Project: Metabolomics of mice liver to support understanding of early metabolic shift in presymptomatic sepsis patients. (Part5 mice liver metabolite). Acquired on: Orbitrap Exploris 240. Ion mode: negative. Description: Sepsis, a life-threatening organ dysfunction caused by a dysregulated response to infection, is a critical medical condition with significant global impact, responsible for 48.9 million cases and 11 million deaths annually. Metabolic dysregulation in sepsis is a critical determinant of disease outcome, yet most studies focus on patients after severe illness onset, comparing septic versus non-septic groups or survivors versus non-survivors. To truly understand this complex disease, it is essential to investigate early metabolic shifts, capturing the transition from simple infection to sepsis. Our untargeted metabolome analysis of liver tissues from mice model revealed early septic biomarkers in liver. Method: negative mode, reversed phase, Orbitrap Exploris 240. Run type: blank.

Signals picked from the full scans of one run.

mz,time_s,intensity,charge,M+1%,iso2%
191.937,838,3.8e4,-,-,-
236.879,838,3.7e4,-,-,-
583.810,838,3.4e4,-,-,-
119.033,838,3.0e4,-,-,-
190.923,838,2.7e4,-,-,-
209.928,838,2.5e4,-,-,-
178.961,839,3.2e4,-,-,-
432.182,839,3.2e4,-,-,-
210.916,839,2.7e4,-,-,-
414.851,839,2.9e4,-,-,-
407.879,839,2.8e4,-,-,-
130.939,839,2.8e4,-,-,-
397.138,839,2.7e4,-,-,-
606.788,839,2.6e4,-,-,-
251.938,840,3.8e4,-,-,-
657.717,840,3.7e4,-,-,-
246.908,840,2.6e4,-,-,-
191.843,841,3.1e4,-,-,-
553.876,841,3.0e4,-,-,-
594.838,841,2.9e4,-,-,-
233.890,841,4.2e4,-,-,-
181.907,841,3.3e4,-,-,-
141.936,841,3.1e4,-,-,-
238.858,841,2.7e4,-,-,-
348.839,841,2.4e4,-,-,-
206.855,842,4.0e4,-,-,-
340.203,842,3.7e4,-,-,-
172.894,842,3.0e4,-,-,-
190.924,842,2.9e4,-,-,-
257.906,842,2.9e4,-,-,-
556.720,842,2.6e4,-,-,-
237.959,842,2.6e4,-,-,-
218.868,843,3.2e4,-,-,-
102.957,843,2.9e4,-,-,-
187.873,843,2.7e4,-,-,-
462.878,843,6.6e4,-,-,-
204.974,843,4.1e4,-,-,-
325.907,843,3.1e4,-,-,-
276.896,843,3.1e4,-,-,-
464.803,843,3.0e4,-,-,-
